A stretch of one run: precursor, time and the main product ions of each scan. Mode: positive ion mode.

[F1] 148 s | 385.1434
#m/z;rel. int.
124.0759;12
180.1021;100
303.1706;33

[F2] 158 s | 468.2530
#m/z;rel. int.
285.1599;14
343.1658;18
344.1735;100
468.2538;39

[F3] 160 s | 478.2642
#m/z;rel. int.
85.0651;5
126.0222;72
143.0854;5
145.1012;7
147.1163;5
157.1017;11
159.1171;7
175.1113;6
183.1172;7
185.1332;7
197.1332;10
199.1479;10
208.0641;32
209.1327;11
223.1481;5
225.1643;9
227.1430;15
229.1579;6
235.1487;13
241.1595;5
253.1583;14
261.1647;5
317.2268;39
335.2373;100
353.2476;25
381.1621;5
460.2523;36
478.2667;71

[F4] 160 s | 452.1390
#m/z;rel. int.
126.0222;43
196.0897;8
197.0966;7
205.1021;14
206.0813;24
209.0968;39
217.1019;7
219.1183;17
221.0967;51
222.1041;7
223.1117;64
229.1012;13
235.1121;35
237.1277;73
245.0980;7
247.1120;11
263.1070;64
265.1224;100
266.1026;34
279.1980;8
281.1179;48
290.0317;6
291.1030;8
297.1119;13
309.1140;28
388.1213;9
390.1382;22
434.3378;8

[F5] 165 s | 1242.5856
#m/z;rel. int.
126.0219;8
208.0643;6
209.1326;5
227.1437;8
319.2423;16
337.2531;36
462.2680;100
480.2790;22
498.2871;16
516.3000;6
533.3256;5

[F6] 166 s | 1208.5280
#m/z;rel. int.
126.0222;16
208.0651;6
209.1332;8
227.1444;7
319.2428;15
337.2529;44
462.2680;100
480.2784;25
498.2881;17
516.3002;6
533.3268;4

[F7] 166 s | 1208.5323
#m/z;rel. int.
126.0222;18
208.0639;6
209.1331;8
227.1428;9
319.2423;14
337.2526;40
462.2681;100
480.2788;27
498.2888;14
516.2996;5
533.3237;5

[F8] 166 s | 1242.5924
#m/z;rel. int.
126.0222;10
209.1324;4
227.1431;6
319.2414;15
337.2531;39
462.2677;100
480.2787;20
498.2926;13
516.2972;6
533.3270;6

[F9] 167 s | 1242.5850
#m/z;rel. int.
126.0221;10
208.0642;4
209.1328;5
227.1435;4
319.2424;15
337.2532;48
462.2681;100
480.2782;31
498.2875;18
516.3016;5
533.3254;6
613.2830;7
963.2319;4
1187.2677;4

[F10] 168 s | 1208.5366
#m/z;rel. int.
126.0222;10
208.0630;7
209.1319;8
227.1433;9
227.1798;5
319.2422;18
337.2525;38
462.2679;100
480.2784;24
498.2872;23
516.2986;11
533.3258;6

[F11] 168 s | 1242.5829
#m/z;rel. int.
126.0223;9
209.1329;7
227.1424;5
319.2430;19
337.2520;35
462.2682;100
480.2773;21
498.2881;15
516.2983;6
533.3249;7

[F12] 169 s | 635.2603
#m/z;rel. int.
148.0040;46
359.2332;4
395.2562;35
419.8760;4
484.2466;43
502.2534;38
520.2669;100
538.2779;28

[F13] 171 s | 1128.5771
#m/z;rel. int.
126.0222;19
199.1469;5
209.1323;7
213.1637;5
227.1422;5
319.2420;20
337.2527;37
462.2677;100
480.2784;40
498.2898;32
516.2979;7
533.3260;7

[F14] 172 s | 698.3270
#m/z;rel. int.
149.1202;4
180.1029;6
225.1394;7
283.1439;17
284.1537;6
301.1546;16
303.1704;5
325.1570;13
390.1514;4
408.1612;10
448.2202;5
450.1700;100
573.2360;26
574.2455;7
698.3214;64

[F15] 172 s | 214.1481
#m/z;rel. int.
81.0702;14
99.0806;5
116.0708;100
168.1385;6

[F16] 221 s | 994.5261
#m/z;rel. int.
159.1179;5
183.0811;4
188.1955;5
355.2637;100
355.3053;7
373.2747;87
391.2883;6
408.3111;15
597.5842;4

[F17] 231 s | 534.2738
#m/z;rel. int.
148.0042;9
393.2115;5
409.2345;4
411.2211;12
429.2327;26
447.2423;100
465.2532;93
493.2473;5

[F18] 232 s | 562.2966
#m/z;rel. int.
75.0267;44
92.0530;9
159.1175;4
174.0950;6
199.1485;4
209.1335;9
213.1642;6
227.1443;6
227.1806;5
243.1750;4
319.2427;12
337.2532;20
365.2841;8
383.2946;9
411.2897;19
428.2987;69
429.3006;100
446.3094;17
464.3196;7
482.3479;63

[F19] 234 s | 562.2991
#m/z;rel. int.
75.0266;31
92.0530;6
159.1176;5
174.0953;6
209.1333;6
213.1645;5
227.1433;4
319.2440;8
337.2527;15
365.2867;6
383.2954;8
393.2798;4
411.2909;18
428.2989;47
429.3008;100
446.3081;11
464.3217;4
482.3482;64
516.2306;6

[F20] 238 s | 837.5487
#m/z;rel. int.
429.2616;100
430.2652;10
431.2764;56

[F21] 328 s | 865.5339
#m/z;rel. int.
80.9481;96
437.2643;45
473.2410;100

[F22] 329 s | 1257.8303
#m/z;rel. int.
80.9481;50
437.2648;27
473.2413;100

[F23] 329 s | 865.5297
#m/z;rel. int.
80.9481;79
437.2642;42
473.2412;100

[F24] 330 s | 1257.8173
#m/z;rel. int.
80.9482;37
437.2647;28
473.2417;100

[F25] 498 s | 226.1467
#m/z;rel. int.
114.9564;13
115.9643;6
116.9720;6
117.9799;13
139.9879;5
143.9593;14
161.9699;20
183.0918;7
184.0949;5
211.1233;88
226.1465;100

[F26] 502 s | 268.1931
#m/z;rel. int.
90.9768;14
184.0978;11
211.1233;100
253.1702;18
268.1928;70

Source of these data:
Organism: Mus musculus
MS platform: Q Exactive
Study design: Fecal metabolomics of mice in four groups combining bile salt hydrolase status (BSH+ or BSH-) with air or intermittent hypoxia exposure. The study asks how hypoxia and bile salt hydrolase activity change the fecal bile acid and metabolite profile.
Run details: material: feces
Study: IHCair BSH mouse fecal QE
Keywords: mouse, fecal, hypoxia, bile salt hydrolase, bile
